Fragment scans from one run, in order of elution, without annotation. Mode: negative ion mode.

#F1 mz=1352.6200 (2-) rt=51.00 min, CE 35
> 1309.586(100)
> 1205.570(80)
> 1291.551(57)
> 1310.548(50)
> 1247.544(46)
> 1187.521(36)
> 1206.646(28)
> 1333.575(22)
> 1292.618(21)
> 1248.576(17)
> 967.453(16)
> 1043.445(12)
> 1188.634(11)
> 949.410(11)
> 1289.621(10)
> 1393.413(9)
> 877.463(9)
> 1025.398(9)
> 1009.439(9)
> 1334.569(7)
> 925.616(7)
> 835.453(6)

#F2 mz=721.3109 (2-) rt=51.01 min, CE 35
> 704.092(100)
> 1352.482(99)
> 621.087(95)
> 688.966(85)
> 685.404(80)
> 624.797(68)
> 706.276(65)
> 705.030(62)
> 678.401(56)
> 676.086(48)
> 703.464(45)
> 698.043(43)
> 649.141(42)
> 605.316(41)
> 594.270(40)
> 460.344(37)
> 625.407(36)
> 675.068(35)
> 782.450(32)
> 661.303(30)
> 702.556(30)
> 1397.459(30)

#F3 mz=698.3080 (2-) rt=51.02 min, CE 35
> 675.437(100)
> 654.537(55)
> 1351.572(47)
> 1352.544(25)
> 645.465(11)
> 1291.547(4)
> 1292.579(4)
> 624.638(3)
> 1231.706(3)
> 615.445(2)
> 606.617(2)

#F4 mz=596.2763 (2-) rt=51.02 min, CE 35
> 573.348(100)

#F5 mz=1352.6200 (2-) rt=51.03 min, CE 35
> 1309.554(100)
> 1205.547(81)
> 1291.544(48)
> 1247.517(46)
> 1187.551(34)
> 1310.643(32)
> 1206.601(22)
> 1333.414(21)
> 967.499(20)
> 1043.524(18)
> 1248.572(17)
> 1292.548(15)
> 1393.472(12)
> 877.569(12)
> 949.441(12)
> 1025.572(11)
> 1188.598(10)
> 1289.577(9)
> 835.474(7)
> 1009.471(7)
> 1334.574(6)
> 925.442(6)

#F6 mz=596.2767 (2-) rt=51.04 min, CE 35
> 573.328(100)

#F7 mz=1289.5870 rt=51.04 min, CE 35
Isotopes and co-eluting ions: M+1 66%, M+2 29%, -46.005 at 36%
> 1127.465(100)
> 1269.573(27)
> 1247.142(23)
> 1245.561(19)
> 917.679(19)
> 962.378(17)
> 1247.899(13)
> 965.329(11)
> 606.033(6)

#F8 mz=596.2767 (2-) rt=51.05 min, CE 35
> 573.358(100)

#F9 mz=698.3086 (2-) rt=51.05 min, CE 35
> 675.393(100)
> 654.519(59)
> 1351.596(55)
> 1352.609(26)
> 645.396(11)
> 1291.527(6)
> 1292.582(4)
> 624.451(3)
> 1231.554(3)
> 615.399(3)

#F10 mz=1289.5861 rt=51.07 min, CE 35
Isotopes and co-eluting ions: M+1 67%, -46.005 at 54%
> 1269.664(100)
> 996.205(80)
> 1275.345(43)
> 958.609(43)
> 749.719(26)
> 938.389(22)
> 776.157(21)
> 1229.843(20)
> 1043.699(15)

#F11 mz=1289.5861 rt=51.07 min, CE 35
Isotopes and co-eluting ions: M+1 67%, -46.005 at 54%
> 1164.344(100)
> 1248.604(79)
> 1058.389(69)
> 923.838(67)
> 1273.706(50)
> 626.728(49)
> 1149.052(36)
> 1270.373(35)
> 1128.714(26)
> 1272.271(25)
> 530.545(18)

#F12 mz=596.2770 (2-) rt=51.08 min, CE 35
> 573.335(100)

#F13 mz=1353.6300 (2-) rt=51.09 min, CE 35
> 1310.616(100)
> 1206.574(72)
> 1292.626(49)
> 1248.587(36)
> 1188.607(30)
> 1309.780(23)
> 1311.612(21)
> 1334.525(20)
> 1205.724(18)
> 1247.868(15)
> 1291.631(14)
> 1207.623(13)
> 968.527(13)
> 1293.590(10)
> 1187.879(10)
> 1044.591(9)
> 950.457(9)
> 1026.559(8)
> 1249.663(8)
> 1189.554(7)
> 1290.557(7)
> 1394.652(6)

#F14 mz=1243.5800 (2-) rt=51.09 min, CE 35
> 955.592(100)
> 1225.582(67)
> 981.522(62)
> 893.520(61)
> 1081.457(55)
> 917.470(45)
> 1097.632(18)
> 747.438(17)
> 899.366(11)
> 471.356(10)
> 1079.547(6)
> 765.435(6)
> 1063.453(5)
> 935.435(4)
> 937.469(4)
> 629.593(4)
> 1220.852(3)
> 755.445(3)
> 1223.487(2)
> 539.662(2)
> 637.543(2)

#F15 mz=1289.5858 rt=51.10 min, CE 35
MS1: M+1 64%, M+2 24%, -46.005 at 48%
> 965.475(100)
> 958.644(75)
> 920.777(53)
> 825.539(51)
> 801.139(34)
> 1229.313(23)
> 1254.334(17)
> 879.003(13)
> 1085.373(11)
> 1244.696(9)

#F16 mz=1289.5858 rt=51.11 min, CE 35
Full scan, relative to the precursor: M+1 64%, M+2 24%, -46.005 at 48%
> 1148.293(100)
> 1270.747(93)
> 958.814(86)
> 568.519(68)
> 1222.405(58)
> 959.791(49)
> 1272.551(46)
> 745.860(43)
> 1144.892(38)
> 1128.730(36)
> 1172.578(33)
> 1100.354(25)
> 1127.320(24)
> 1243.923(18)
> 966.541(15)

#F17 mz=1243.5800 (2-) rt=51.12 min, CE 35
> 955.497(100)
> 981.551(61)
> 1225.453(59)
> 1081.576(58)
> 917.535(54)
> 893.496(46)
> 747.503(29)
> 899.383(15)
> 1097.669(15)
> 1993.920(14)
> 937.446(9)
> 809.314(5)
> 1079.512(5)
> 765.434(5)
> 451.424(5)
> 471.472(5)
> 629.265(4)
> 1063.275(4)
> 1220.398(4)
> 911.455(3)
> 953.739(3)

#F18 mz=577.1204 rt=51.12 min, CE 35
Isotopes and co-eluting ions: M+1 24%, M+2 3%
> 517.051(100)
> 408.958(73)
> 383.012(53)
> 193.066(34)
> 235.101(20)
> 261.158(19)
> 401.193(11)
> 279.040(11)
> 433.237(10)
> 365.038(10)
> 217.128(8)
> 323.106(8)
> 341.087(7)
> 348.969(7)
> 472.957(7)
> 207.082(6)
> 167.106(5)
> 215.026(5)
> 339.049(5)
> 171.038(4)
> 475.128(4)
> 233.074(3)

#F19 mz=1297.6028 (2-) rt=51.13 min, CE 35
> 1135.190(100)
> 1135.794(92)
> 1351.505(59)
> 809.432(58)
> 1243.488(42)
> 1255.388(31)
> 824.824(29)
> 1151.321(23)
> 1718.578(23)
> 1010.479(21)
> 869.541(21)
> 1244.678(19)
> 495.452(17)
> 972.151(15)
> 1120.599(13)
> 947.599(11)
> 1009.274(10)
> 971.385(10)
> 955.783(10)
> 686.427(9)
> 1217.746(9)
> 1861.984(8)

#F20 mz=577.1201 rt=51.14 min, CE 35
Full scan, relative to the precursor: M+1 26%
> 517.077(100)
> 409.054(85)
> 383.038(54)
> 193.125(30)
> 261.138(19)
> 279.013(14)
> 323.156(13)
> 401.072(11)
> 235.070(11)
> 365.041(11)
> 166.983(10)
> 433.280(9)
> 341.164(9)
> 217.119(7)
> 207.058(6)
> 349.079(5)
> 338.951(5)
> 472.905(5)
> 215.013(5)
> 271.135(4)
> 233.129(4)
> 171.075(4)

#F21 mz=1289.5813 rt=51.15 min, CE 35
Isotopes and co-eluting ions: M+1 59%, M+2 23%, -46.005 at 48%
> 1128.439(100)
> 1173.392(51)
> 985.523(43)
> 1271.397(42)
> 966.410(36)
> 1247.479(28)
> 1254.591(23)
> 1260.815(23)
> 1025.442(15)
> 905.588(14)
> 1246.320(14)
> 1186.624(13)
> 1244.577(13)
> 900.042(12)
> 1126.729(10)
> 371.811(10)
> 830.290(10)
> 1272.771(6)

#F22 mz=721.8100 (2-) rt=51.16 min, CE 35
> 690.786(100)
> 676.025(81)
> 1353.801(60)
> 497.106(58)
> 675.147(44)
> 415.233(42)
> 552.972(42)
> 625.374(41)
> 451.212(37)
> 943.883(36)
> 677.269(34)
> 376.193(30)
> 527.125(30)
> 678.401(29)
> 1026.773(28)
> 393.224(18)

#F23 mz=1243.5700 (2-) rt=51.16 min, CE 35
> 955.622(100)
> 981.588(90)
> 893.524(74)
> 1225.407(71)
> 1081.565(65)
> 917.593(45)
> 747.430(31)
> 1916.663(20)
> 1097.509(12)
> 1991.654(10)
> 1063.554(10)
> 471.415(9)
> 899.543(8)
> 451.351(7)
> 937.549(6)
> 1079.539(6)
> 765.569(5)
> 935.385(5)
> 629.468(5)
> 567.473(4)
> 809.599(3)
> 1019.461(3)

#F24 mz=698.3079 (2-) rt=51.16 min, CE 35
> 675.402(100)
> 1351.546(62)
> 654.475(55)
> 1352.590(23)
> 645.423(9)
> 1291.570(5)
> 1292.690(3)
> 606.640(3)
> 624.532(3)
> 615.464(3)

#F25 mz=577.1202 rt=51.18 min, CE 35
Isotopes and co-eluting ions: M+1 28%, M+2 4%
> 516.974(100)
> 408.975(82)
> 383.049(54)
> 193.054(35)
> 235.129(15)
> 261.110(15)
> 401.061(12)
> 365.019(12)
> 433.157(11)
> 279.032(10)
> 167.068(9)
> 323.077(9)
> 341.147(8)
> 339.056(6)
> 206.985(6)
> 217.061(5)
> 349.096(5)
> 215.011(5)
> 305.029(5)
> 233.085(5)
> 472.833(4)
> 171.017(3)

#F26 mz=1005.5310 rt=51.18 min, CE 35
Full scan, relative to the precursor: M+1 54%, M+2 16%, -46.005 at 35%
> 943.691(100)
> 987.590(64)
> 781.264(45)
> 985.958(43)
> 989.979(43)
> 919.226(40)
> 635.546(39)
> 679.305(30)
> 411.404(27)
> 852.570(20)
> 876.202(18)
> 589.258(15)
> 822.477(13)
> 859.142(12)
> 882.648(11)
> 653.430(11)
> 787.669(9)

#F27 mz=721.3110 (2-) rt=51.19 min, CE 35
> 703.154(100)
> 674.933(45)
> 677.038(38)
> 700.351(33)
> 633.371(33)
> 704.094(33)
> 526.872(32)
> 625.428(32)
> 1353.693(31)
> 675.825(28)
> 617.784(25)
> 689.221(24)
> 523.556(24)
> 390.455(24)
> 682.883(24)
> 394.098(23)
> 391.200(22)
> 255.234(19)
> 469.296(18)
> 541.308(17)
> 537.893(17)
> 706.288(16)

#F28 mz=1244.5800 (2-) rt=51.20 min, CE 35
> 955.538(100)
> 1225.464(68)
> 1081.474(65)
> 981.514(63)
> 893.424(58)
> 917.518(47)
> 956.585(37)
> 747.522(36)
> 1226.535(36)
> 982.513(35)
> 1082.575(31)
> 918.477(24)
> 894.564(20)
> 899.349(13)
> 471.358(13)
> 937.569(12)
> 765.318(10)
> 1097.485(8)
> 748.471(8)
> 911.402(5)
> 1079.414(4)
> 1098.538(4)

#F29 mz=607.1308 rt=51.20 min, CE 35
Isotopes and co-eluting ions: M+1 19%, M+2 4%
> 547.018(100)
> 413.064(75)
> 409.106(74)
> 265.168(70)
> 261.155(63)
> 431.109(57)
> 309.121(46)
> 196.988(32)
> 193.072(29)
> 364.966(26)
> 217.176(24)
> 353.013(23)
> 237.086(19)
> 368.910(15)
> 503.106(14)
> 561.186(10)
> 371.103(9)
> 305.154(8)
> 349.315(8)
> 291.055(8)
> 214.989(7)
> 233.162(7)

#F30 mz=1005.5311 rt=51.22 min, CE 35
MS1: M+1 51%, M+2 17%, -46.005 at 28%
> 985.539(100)
> 943.259(78)
> 667.193(71)
> 507.159(50)
> 945.743(47)
> 589.212(39)
> 777.908(36)
> 738.999(35)
> 491.449(33)
> 531.316(32)
> 637.212(29)
> 756.884(27)
> 799.737(26)
> 663.290(26)
> 482.889(18)
> 621.466(18)
> 421.251(18)

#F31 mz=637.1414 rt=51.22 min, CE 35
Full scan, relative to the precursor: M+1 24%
> 431.030(100)
> 291.062(94)
> 439.010(88)
> 576.902(85)
> 412.954(76)
> 265.153(59)
> 223.070(48)
> 309.040(36)
> 369.033(23)
> 394.968(23)
> 204.977(20)
> 237.163(19)
> 247.064(15)
> 370.954(14)
> 196.994(14)
> 232.977(11)
> 335.033(11)
> 532.870(8)
> 232.098(7)
> 605.421(7)
> 263.189(7)
> 491.314(6)

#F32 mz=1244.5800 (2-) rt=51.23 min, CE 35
> 955.485(100)
> 981.515(83)
> 1225.430(82)
> 1985.701(74)
> 893.488(57)
> 1081.497(56)
> 982.535(45)
> 956.545(43)
> 917.460(42)
> 747.521(41)
> 1082.608(39)
> 1226.557(37)
> 894.599(18)
> 918.450(16)
> 899.497(14)
> 1097.612(11)
> 765.529(10)
> 937.392(7)
> 748.410(6)
> 471.484(5)
> 911.626(5)
> 900.445(4)

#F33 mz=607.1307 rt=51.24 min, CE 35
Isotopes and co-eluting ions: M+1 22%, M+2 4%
> 546.983(100)
> 412.943(83)
> 408.925(82)
> 261.132(70)
> 265.182(60)
> 431.115(46)
> 308.967(40)
> 193.057(36)
> 365.098(26)
> 197.069(23)
> 217.111(22)
> 368.938(17)
> 353.025(16)
> 233.115(14)
> 502.993(14)
> 371.086(14)
> 237.182(13)
> 305.009(12)
> 201.921(11)
> 349.199(7)
> 214.852(7)
> 291.201(6)

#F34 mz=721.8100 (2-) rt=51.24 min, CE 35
> 703.129(100)
> 635.093(35)
> 675.084(35)
> 676.295(33)
> 483.438(21)
> 409.244(21)
> 255.143(20)
> 678.350(20)
> 571.618(19)
> 685.667(17)
> 650.537(16)
> 677.261(16)
> 454.975(15)
> 565.401(14)
> 625.194(14)
> 561.037(12)
> 496.976(12)
> 329.294(11)
> 660.858(11)
> 603.423(10)
> 671.323(9)
> 335.142(9)

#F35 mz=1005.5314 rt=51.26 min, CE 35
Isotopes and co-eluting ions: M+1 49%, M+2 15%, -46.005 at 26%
> 987.535(100)
> 969.389(48)
> 829.740(36)
> 470.806(32)
> 798.960(28)
> 676.364(28)
> 943.808(26)
> 589.635(23)
> 841.691(21)
> 870.681(20)
> 931.264(18)
> 739.625(17)
> 985.433(14)
> 973.346(13)
> 807.070(11)
> 505.378(10)
> 601.321(9)
> 543.888(9)
> 695.526(8)
> 447.112(7)

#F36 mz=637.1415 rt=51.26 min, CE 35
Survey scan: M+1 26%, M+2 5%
> 431.089(100)
> 439.041(87)
> 413.010(77)
> 577.062(69)
> 291.165(55)
> 265.149(53)
> 223.045(51)
> 309.090(51)
> 395.056(27)
> 197.023(22)
> 247.102(17)
> 371.089(17)
> 237.143(16)
> 353.035(16)
> 204.831(15)
> 368.964(13)
> 233.003(11)
> 323.140(9)
> 491.329(9)
> 335.125(9)
> 379.086(9)
> 263.194(8)

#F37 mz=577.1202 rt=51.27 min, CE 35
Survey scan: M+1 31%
> 516.993(100)
> 408.983(84)
> 382.997(47)
> 193.059(29)
> 261.137(21)
> 235.046(15)
> 433.201(14)
> 365.125(11)
> 279.032(11)
> 401.151(11)
> 167.105(8)
> 341.132(8)
> 323.196(8)
> 217.214(6)
> 214.909(5)
> 304.993(5)
> 338.901(4)
> 207.220(4)
> 472.972(4)
> 171.090(3)
> 518.070(3)
> 409.978(3)

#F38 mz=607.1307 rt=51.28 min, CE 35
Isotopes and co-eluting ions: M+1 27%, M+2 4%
> 546.929(100)
> 412.961(83)
> 409.046(70)
> 261.192(61)
> 431.135(49)
> 265.065(49)
> 309.108(42)
> 365.078(29)
> 193.094(27)
> 196.988(22)
> 217.061(21)
> 368.965(18)
> 353.133(17)
> 233.039(14)
> 349.154(14)
> 237.115(12)
> 371.129(9)
> 305.071(7)
> 202.145(6)
> 503.329(5)
> 439.007(5)
> 502.711(5)

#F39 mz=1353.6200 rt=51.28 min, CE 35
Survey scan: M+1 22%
> 1310.636(100)
> 1206.664(85)
> 1292.612(67)
> 1248.459(50)
> 1188.640(43)
> 1205.995(38)
> 1334.464(36)
> 1311.626(27)
> 1310.002(24)
> 1044.562(19)
> 1207.713(18)
> 926.322(16)
> 836.541(16)
> 968.603(15)
> 1026.589(14)
> 1293.623(14)
> 1190.558(12)
> 1291.670(11)
> 1189.677(10)
> 1249.610(10)
> 950.398(10)
> 1010.635(9)

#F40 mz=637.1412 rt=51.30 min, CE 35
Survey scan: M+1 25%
> 431.035(100)
> 576.921(90)
> 291.073(78)
> 439.031(64)
> 412.928(62)
> 265.102(55)
> 223.121(51)
> 309.132(39)
> 197.029(25)
> 247.110(24)
> 237.068(21)
> 353.087(21)
> 371.112(20)
> 395.067(19)
> 323.262(10)
> 335.152(9)
> 263.083(8)
> 438.376(8)
> 233.096(7)
> 379.112(7)
> 369.073(7)
> 605.417(7)

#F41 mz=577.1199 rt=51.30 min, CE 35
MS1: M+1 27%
> 516.981(100)
> 408.969(84)
> 383.009(54)
> 193.048(22)
> 261.083(17)
> 433.158(16)
> 235.163(13)
> 401.171(11)
> 279.022(11)
> 517.932(7)
> 339.160(7)
> 472.974(7)
> 365.096(7)
> 323.045(6)
> 166.935(6)
> 341.171(6)
> 207.168(5)
> 214.999(5)
> 217.154(4)
> 305.202(4)
> 349.161(4)
> 233.134(3)

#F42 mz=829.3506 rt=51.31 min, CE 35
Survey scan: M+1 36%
> 785.701(100)
> 785.074(89)
> 666.407(28)
> 769.239(11)
> 595.269(11)
> 583.613(10)
> 649.823(9)
> 735.244(9)
> 733.206(8)
> 779.094(8)
> 734.133(8)
> 626.803(7)
> 371.278(7)
> 312.341(7)
> 714.625(6)
> 632.934(6)
> 601.522(6)
> 791.089(6)
> 648.472(5)
> 547.512(5)
> 703.276(4)
> 667.105(4)

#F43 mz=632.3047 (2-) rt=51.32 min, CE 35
> 609.396(100)
> 1057.572(4)
> 596.023(3)
> 610.701(2)
> 593.989(2)

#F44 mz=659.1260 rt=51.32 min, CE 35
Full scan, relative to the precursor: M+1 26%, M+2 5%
> 491.091(100)
> 235.154(68)
> 446.988(29)
> 279.013(26)
> 323.115(24)
> 207.035(20)
> 509.041(11)
> 635.562(8)
> 640.478(4)
> 472.685(3)
> 615.460(2)
> 192.019(2)

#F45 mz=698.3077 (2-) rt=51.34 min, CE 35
> 1351.592(100)
> 675.307(61)
> 654.372(47)
> 674.679(12)
> 645.246(9)
> 1291.531(8)
> 606.425(3)
> 625.455(2)
> 624.376(2)

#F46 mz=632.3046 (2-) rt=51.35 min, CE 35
> 609.391(100)
> 1057.614(4)
> 596.141(2)
> 594.048(2)

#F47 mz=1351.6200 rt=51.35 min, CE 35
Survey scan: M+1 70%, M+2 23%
> 1205.554(100)
> 1309.627(95)
> 1291.566(57)
> 1187.531(50)
> 1247.744(31)
> 1333.441(29)
> 1290.925(23)
> 967.514(21)
> 1247.113(20)
> 1308.797(18)
> 1204.623(18)
> 1025.485(16)
> 1043.661(15)
> 949.426(15)
> 925.593(11)
> 835.547(8)
> 881.499(8)
> 1009.599(8)
> 1189.654(8)
> 1043.020(7)
> 991.472(7)
> 834.903(6)

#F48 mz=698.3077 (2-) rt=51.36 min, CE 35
> 1351.546(100)
> 675.389(95)
> 654.354(56)
> 645.226(10)
> 1352.531(9)
> 1291.638(8)
> 624.454(4)
> 666.284(3)
> 615.397(3)
> 655.095(2)
> 1231.616(2)

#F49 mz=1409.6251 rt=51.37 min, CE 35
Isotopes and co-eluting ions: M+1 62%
> 1367.616(100)
> 1263.490(82)
> 1349.563(54)
> 1203.482(47)
> 1221.581(39)
> 1305.453(33)
> 983.431(27)
> 1245.497(22)
> 1391.407(16)
> 893.513(15)
> 1185.500(14)
> 1025.485(11)
> 1041.550(10)
> 941.510(9)
> 1067.404(8)
> 1059.514(7)
> 1366.951(7)
> 965.352(7)
> 1307.640(6)
> 1247.683(6)
> 1049.210(6)
> 807.418(5)

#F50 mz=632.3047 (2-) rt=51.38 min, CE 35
> 609.398(100)
> 1057.605(4)

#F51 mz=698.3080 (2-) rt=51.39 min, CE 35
> 1351.611(100)
> 675.267(76)
> 654.413(45)
> 674.513(38)
> 1291.385(9)
> 645.334(6)
> 653.635(6)
> 615.304(4)
> 624.402(3)
> 606.406(2)
> 679.279(2)

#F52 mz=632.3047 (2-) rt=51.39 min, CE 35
> 609.440(100)

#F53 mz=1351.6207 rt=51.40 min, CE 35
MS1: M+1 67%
> 1309.623(100)
> 1205.629(89)
> 1291.530(71)
> 1187.459(43)
> 1247.595(37)
> 1333.607(24)
> 1043.532(19)
> 967.313(17)
> 1204.637(17)
> 1025.527(16)
> 1246.790(12)
> 835.599(11)
> 925.530(10)
> 991.387(10)
> 1308.209(9)
> 949.388(8)
> 877.422(7)
> 1290.653(6)
> 749.599(5)
> 1189.683(5)
> 881.533(5)
> 1332.517(5)

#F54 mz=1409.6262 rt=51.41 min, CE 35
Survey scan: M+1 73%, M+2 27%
> 1367.578(100)
> 1263.639(71)
> 1203.504(52)
> 1221.663(50)
> 1349.623(50)
> 1305.422(36)
> 983.519(24)
> 1391.435(19)
> 1245.471(19)
> 893.504(19)
> 1025.521(13)
> 1185.500(11)
> 941.643(10)
> 1067.510(9)
> 1041.548(8)
> 807.574(8)
> 1247.543(7)
> 689.469(7)
> 1059.505(6)
> 1307.450(6)
> 1101.488(5)
> 1007.330(5)

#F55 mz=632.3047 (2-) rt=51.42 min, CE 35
> 609.419(100)

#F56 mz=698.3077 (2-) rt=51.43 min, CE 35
> 674.510(100)
> 675.219(96)
> 1351.580(92)
> 654.334(53)
> 653.445(9)
> 1291.386(9)
> 679.450(6)
> 644.880(5)
> 645.486(4)
> 624.372(4)
> 615.311(3)
> 625.734(2)
> 651.369(2)
> 667.511(2)
> 606.460(2)
> 662.212(2)

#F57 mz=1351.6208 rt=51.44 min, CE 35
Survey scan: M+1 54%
> 1309.543(100)
> 1205.639(93)
> 1291.560(59)
> 1187.494(48)
> 1247.530(46)
> 1204.652(32)
> 1333.541(22)
> 967.563(19)
> 1290.566(17)
> 1308.571(16)
> 1043.530(16)
> 949.492(15)
> 1189.503(11)
> 1025.612(11)
> 1332.416(11)
> 1186.416(10)
> 835.597(10)
> 1246.516(10)
> 925.477(7)
> 1085.507(7)
> 863.260(6)
> 834.516(6)

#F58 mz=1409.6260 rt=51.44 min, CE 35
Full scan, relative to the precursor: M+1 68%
> 1367.495(100)
> 1263.580(70)
> 1349.530(57)
> 1203.491(48)
> 1221.490(41)
> 1305.517(39)
> 983.470(27)
> 1391.541(21)
> 1245.410(18)
> 893.548(17)
> 1185.587(16)
> 1041.489(11)
> 765.577(8)
> 807.414(7)
> 1059.594(7)
> 1247.308(7)
> 923.426(7)
> 1025.392(7)
> 1007.511(7)
> 897.422(6)
> 833.509(6)
> 689.488(6)

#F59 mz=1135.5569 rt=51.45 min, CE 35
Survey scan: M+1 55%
> 1116.779(100)
> 1106.259(78)
> 793.729(55)
> 541.686(54)
> 972.611(53)
> 973.404(53)
> 1117.636(48)
> 796.366(40)
> 774.456(30)
> 810.304(29)
> 493.104(23)
> 974.108(23)
> 530.476(21)
> 955.267(20)
> 795.120(19)
> 569.799(18)
> 792.736(17)
> 1093.482(16)
> 892.718(15)
> 589.610(14)
> 931.201(14)
> 747.311(12)

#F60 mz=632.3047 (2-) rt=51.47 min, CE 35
> 609.421(100)

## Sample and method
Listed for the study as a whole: food metagenome, blank sample
Mass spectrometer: LTQ-FT (Thermo Fisher Scientific)
This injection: food: Tofu; organism: food metagenome
Dataset: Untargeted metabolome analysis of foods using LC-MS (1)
